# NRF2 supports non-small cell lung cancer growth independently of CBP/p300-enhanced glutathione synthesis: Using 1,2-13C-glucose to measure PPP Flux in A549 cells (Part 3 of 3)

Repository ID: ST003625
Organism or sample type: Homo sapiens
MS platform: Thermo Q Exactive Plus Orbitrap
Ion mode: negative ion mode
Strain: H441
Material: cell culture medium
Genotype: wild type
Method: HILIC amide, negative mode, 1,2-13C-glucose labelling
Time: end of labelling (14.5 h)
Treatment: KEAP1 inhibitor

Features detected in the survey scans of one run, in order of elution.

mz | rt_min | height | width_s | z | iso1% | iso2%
116.930 | 4.98 | 2.1e5 | 1 | - | - | -
62.003 | 4.98 | 1.8e5 | 4 | - | - | -
155.004 | 4.98 | 1.6e5 | 2 | - | - | -
237.030 | 4.98 | 1.5e5 | 4 | - | - | -
210.931 | 4.99 | 6.8e5 | 39 | - | - | -
134.893 | 4.99 | 4.6e5 | 34 | - | - | -
286.912 | 4.99 | 3.9e5 | 34 | - | - | -
173.003 | 4.99 | 3.6e5 | 1 | - | - | -
250.981 | 4.99 | 2.8e5 | 43 | - | - | -
130.956 | 4.99 | 2.4e5 | 1 | - | - | -
209.934 | 4.99 | 2.0e5 | 12 | - | - | -
116.971 | 4.99 | 1.7e5 | 1 | - | - | -
288.909 | 4.99 | 1.7e5 | 22 | - | - | -
175.000 | 4.99 | 1.5e5 | 2 | - | - | -
125.899 | 4.99 | 1.4e5 | 1 | - | - | -
252.978 | 4.99 | 1.3e5 | 7 | - | - | -
116.968 | 4.99 | 1.2e5 | 4 | - | - | -
184.937 | 5.00 | 1.4e5 | 54 | - | - | -
510.762 | 5.00 | 1.1e5 | 2 | - | - | -
135.944 | 5.01 | 1.2e6 | 5 | - | - | -
125.899 | 5.01 | 1.7e5 | 2 | - | - | -
248.985 | 5.01 | 9.9e4 | 11 | - | - | -
116.933 | 5.02 | 3.2e5 | 6 | - | - | -
154.994 | 5.04 | 1.2e5 | 106 | - | - | -
125.899 | 5.06 | 1.5e5 | 4 | - | - | -
121.040 | 5.06 | 9.6e4 | 4 | - | - | -
383.818 | 5.07 | 1.1e5 | 1 | - | - | -
94.979 | 5.07 | 1.2e6 | 50 | - | - | -
118.932 | 5.07 | 1.7e5 | 39 | - | - | -
336.898 | 5.07 | 9.8e4 | 32 | - | - | -
60.031 | 5.08 | 1.5e5 | 4 | - | - | -
383.317 | 5.09 | 4.5e5 | 14 | - | - | -
310.902 | 5.09 | 4.2e5 | 60 | - | - | -
142.015 | 5.09 | 3.7e5 | 2 | - | - | -
125.899 | 5.09 | 1.9e5 | 6 | - | - | -
370.869 | 5.09 | 1.4e5 | 42 | - | - | -
511.759 | 5.09 | 1.1e5 | 6 | - | - | -
248.986 | 5.09 | 1.1e5 | 13 | - | - | -
109.039 | 5.10 | 4.8e5 | 2 | - | - | -
132.056 | 5.10 | 1.7e5 | 3 | - | - | -
122.035 | 5.10 | 1.6e5 | 3 | - | - | -
148.051 | 5.10 | 1.3e5 | 2 | - | - | -
130.040 | 5.10 | 1.1e5 | 5 | - | - | -
136.050 | 5.10 | 1.8e5 | 3 | - | - | -
306.251 | 5.10 | 1.2e5 | 3 | - | - | -
68.013 | 5.10 | 3.9e5 | 1 | - | - | -
110.035 | 5.10 | 1.7e5 | 3 | - | - | -
124.050 | 5.10 | 1.3e5 | 4 | - | - | -
116.933 | 5.12 | 3.7e5 | 3 | - | - | -
391.908 | 5.12 | 1.9e5 | 38 | - | - | -
217.011 | 5.12 | 1.5e5 | 7 | - | - | -
116.886 | 5.12 | 1.3e5 | 3 | - | - | -
388.812 | 5.13 | 1.8e5 | 10 | - | - | -
135.944 | 5.14 | 1.4e6 | 8 | 1 | 4 | -
283.537 | 5.14 | 9.8e4 | 3 | - | - | -
116.923 | 5.15 | 9.7e4 | 2 | - | - | -
120.021 | 5.15 | 2.4e5 | 1 | - | - | -
511.090 | 5.15 | 2.2e5 | 6 | 3 | 112 | -
60.001 | 5.15 | 1.1e5 | 3 | - | - | -
371.058 | 5.15 | 9.6e4 | 5 | 3 | 92 | -
106.040 | 5.16 | 1.1e6 | 2 | - | - | -
122.035 | 5.16 | 1.1e5 | 3 | - | - | -
107.035 | 5.16 | 1.0e5 | 2 | - | - | -
383.066 | 5.17 | 5.3e5 | 10 | - | - | -
169.876 | 5.17 | 1.9e5 | 5 | - | - | -
100.003 | 5.17 | 1.0e5 | 30 | - | - | -
283.788 | 5.17 | 1.0e5 | 2 | - | - | -
120.021 | 5.18 | 3.1e5 | 2 | - | - | -
125.899 | 5.18 | 1.9e5 | 2 | - | - | -
355.978 | 5.18 | 1.7e5 | 16 | - | - | -
310.648 | 5.18 | 9.5e4 | 4 | - | - | -
95.979 | 5.19 | 9.9e4 | 12 | - | - | -
120.021 | 5.19 | 2.3e5 | 3 | - | - | -
125.899 | 5.19 | 2.0e5 | 5 | - | - | -
456.995 | 5.20 | 1.2e5 | 11 | - | - | -
135.944 | 5.20 | 1.2e6 | 1 | - | - | -
106.040 | 5.22 | 1.4e6 | 1 | 1 | 6 | -
109.039 | 5.22 | 3.6e5 | 2 | - | - | -
124.050 | 5.22 | 1.6e5 | 2 | - | - | -
105.045 | 5.22 | 1.1e5 | 1 | - | - | -
60.001 | 5.22 | 9.5e4 | 1 | - | - | -
136.990 | 5.22 | 4.5e5 | 21 | - | - | -
116.933 | 5.23 | 3.2e5 | 1 | - | - | -
116.968 | 5.23 | 1.3e5 | 3 | - | - | -
325.184 | 5.23 | 1.0e5 | 11 | - | - | -
248.986 | 5.23 | 9.6e4 | 22 | - | - | -
135.944 | 5.24 | 1.3e6 | 2 | - | - | -
112.954 | 5.25 | 4.6e5 | 20 | - | - | -
116.933 | 5.25 | 3.6e5 | 3 | - | - | -
116.923 | 5.25 | 1.0e5 | 5 | - | - | -
135.944 | 5.26 | 1.4e6 | 4 | - | - | -
383.567 | 5.26 | 2.3e5 | 5 | - | - | -
125.899 | 5.28 | 1.6e5 | 2 | - | - | -
65.013 | 5.29 | 1.5e6 | 2 | - | - | -
120.021 | 5.29 | 2.6e5 | 5 | - | - | -
388.561 | 5.29 | 1.8e5 | 6 | 2 | 56 | -
220.970 | 5.29 | 1.4e5 | 10 | - | - | -
292.891 | 5.29 | 2.6e5 | 62 | - | - | -
295.920 | 5.29 | 9.6e4 | 5 | - | - | -
116.933 | 5.30 | 4.3e5 | 2 | - | - | -
125.899 | 5.30 | 2.2e5 | 1 | - | - | -
116.968 | 5.30 | 1.2e5 | 5 | - | - | -
217.011 | 5.30 | 1.4e5 | 7 | - | - | -
219.007 | 5.30 | 1.3e5 | 15 | - | - | -
155.007 | 5.30 | 9.9e4 | 2 | - | - | -
120.020 | 5.32 | 1.2e5 | 1 | - | - | -
125.899 | 5.33 | 1.5e5 | 2 | - | - | -
68.013 | 5.33 | 4.5e5 | 4 | - | - | -
115.039 | 5.34 | 6.4e5 | 159 | - | - | -
362.733 | 5.35 | 9.7e4 | 3 | - | - | -
116.968 | 5.35 | 1.1e5 | 3 | - | - | -
116.923 | 5.35 | 9.7e4 | 3 | - | - | -
137.939 | 5.36 | 6.1e5 | 62 | - | - | -
120.021 | 5.36 | 2.1e5 | 2 | - | - | -
125.899 | 5.36 | 2.1e5 | 3 | - | - | -
303.013 | 5.36 | 1.2e5 | 8 | - | - | -
316.982 | 5.36 | 9.6e4 | 24 | - | - | -
123.901 | 5.37 | 6.2e5 | 84 | - | - | -
169.876 | 5.37 | 1.8e5 | 39 | - | - | -
234.921 | 5.37 | 1.3e5 | 49 | - | - | -
94.979 | 5.37 | 1.2e6 | 29 | - | - | -
313.931 | 5.37 | 8.9e5 | 73 | - | - | -
114.935 | 5.37 | 8.2e5 | 79 | - | - | -
278.000 | 5.37 | 7.4e5 | 59 | - | - | -
116.933 | 5.37 | 3.9e5 | 4 | - | - | -
99.924 | 5.37 | 1.6e5 | 16 | - | - | -
135.944 | 5.37 | 1.5e6 | 2 | 1 | 4 | -
120.021 | 5.37 | 1.8e5 | 2 | - | - | -
116.886 | 5.37 | 1.3e5 | 3 | - | - | -
217.011 | 5.37 | 1.2e5 | 2 | - | - | -
60.001 | 5.38 | 1.4e5 | 2 | - | - | -
60.019 | 5.38 | 2.2e5 | 3 | - | - | -
116.968 | 5.40 | 1.0e5 | 4 | - | - | -
96.968 | 5.42 | 1.5e6 | 5 | - | - | -
135.944 | 5.42 | 1.4e6 | 4 | - | - | -
116.933 | 5.42 | 3.3e5 | 4 | - | - | -
120.020 | 5.42 | 1.7e5 | 2 | - | - | -
125.899 | 5.43 | 2.0e5 | 4 | - | - | -
116.886 | 5.43 | 1.1e5 | 5 | - | - | -
129.054 | 5.43 | 3.5e5 | 1 | - | - | -
65.013 | 5.44 | 1.5e6 | 4 | - | - | -
83.024 | 5.44 | 1.2e6 | 3 | - | - | -
125.899 | 5.45 | 1.5e5 | 1 | - | - | -
121.029 | 5.46 | 3.1e5 | 1 | - | - | -
107.035 | 5.46 | 1.6e5 | 6 | - | - | -
134.035 | 5.46 | 1.2e5 | 3 | - | - | -
60.019 | 5.47 | 2.1e5 | 2 | - | - | -
129.055 | 5.48 | 3.5e5 | 3 | - | - | -
122.035 | 5.48 | 1.9e5 | 5 | - | - | -
130.040 | 5.48 | 1.3e5 | 3 | - | - | -
107.024 | 5.48 | 1.2e5 | 10 | - | - | -
163.062 | 5.48 | 1.1e5 | 4 | - | - | -
109.039 | 5.48 | 4.8e5 | 3 | - | - | -
120.055 | 5.48 | 1.0e5 | 5 | - | - | -
65.013 | 5.49 | 1.3e6 | 1 | - | - | -
135.944 | 5.49 | 1.4e6 | 4 | - | - | -
116.933 | 5.49 | 3.7e5 | 3 | - | - | -
125.899 | 5.49 | 1.6e5 | 3 | - | - | -
116.968 | 5.49 | 1.1e5 | 3 | - | - | -
96.968 | 5.50 | 1.5e6 | 3 | - | - | -
120.021 | 5.51 | 1.5e5 | 5 | - | - | -
65.013 | 5.51 | 1.3e6 | 2 | - | - | -
224.877 | 5.52 | 1.4e5 | 49 | - | - | -
217.011 | 5.52 | 1.3e5 | 2 | - | - | -
116.933 | 5.53 | 3.0e5 | 2 | - | - | -
76.969 | 5.53 | 1.1e5 | 3 | - | - | -
136.990 | 5.54 | 4.1e5 | 45 | - | - | -
120.021 | 5.55 | 1.6e5 | 3 | - | - | -
125.899 | 5.56 | 1.7e5 | 4 | - | - | -
135.944 | 5.56 | 1.3e6 | 2 | - | - | -
217.011 | 5.56 | 1.1e5 | 2 | - | - | -
61.019 | 5.58 | 1.5e5 | 2 | - | - | -
120.020 | 5.58 | 1.3e5 | 1 | - | - | -
116.886 | 5.58 | 9.7e4 | 3 | - | - | -
129.055 | 5.58 | 3.6e5 | 10 | - | - | -
125.899 | 5.58 | 1.4e5 | 2 | - | - | -
217.011 | 5.58 | 1.2e5 | 2 | - | - | -
96.968 | 5.59 | 1.3e6 | 1 | - | - | -
106.040 | 5.59 | 1.5e6 | 2 | - | - | -
109.039 | 5.59 | 4.4e5 | 6 | - | - | -
134.035 | 5.59 | 1.4e5 | 6 | - | - | -
124.050 | 5.59 | 1.4e5 | 5 | - | - | -
123.055 | 5.59 | 1.2e5 | 3 | - | - | -
107.035 | 5.60 | 1.3e5 | 6 | - | - | -
132.056 | 5.60 | 1.2e5 | 3 | - | - | -
122.035 | 5.60 | 1.3e5 | 2 | - | - | -
135.944 | 5.61 | 1.2e6 | 2 | - | - | -
125.899 | 5.61 | 2.1e5 | 2 | - | - | -
388.561 | 5.61 | 1.1e5 | 2 | - | - | -
96.968 | 5.62 | 1.4e6 | 6 | - | - | -
125.899 | 5.63 | 1.5e5 | 1 | - | - | -
135.944 | 5.65 | 1.2e6 | 3 | - | - | -
125.899 | 5.65 | 2.0e5 | 4 | - | - | -
217.011 | 5.65 | 1.1e5 | 4 | - | - | -
68.013 | 5.65 | 4.7e5 | 6 | - | - | -
98.023 | 5.65 | 3.4e5 | 20 | - | - | -
120.020 | 5.67 | 1.1e5 | 6 | - | - | -
125.899 | 5.68 | 1.8e5 | 6 | - | - | -
129.055 | 5.69 | 3.2e5 | 2 | - | - | -
65.013 | 5.73 | 1.2e6 | 4 | - | - | -
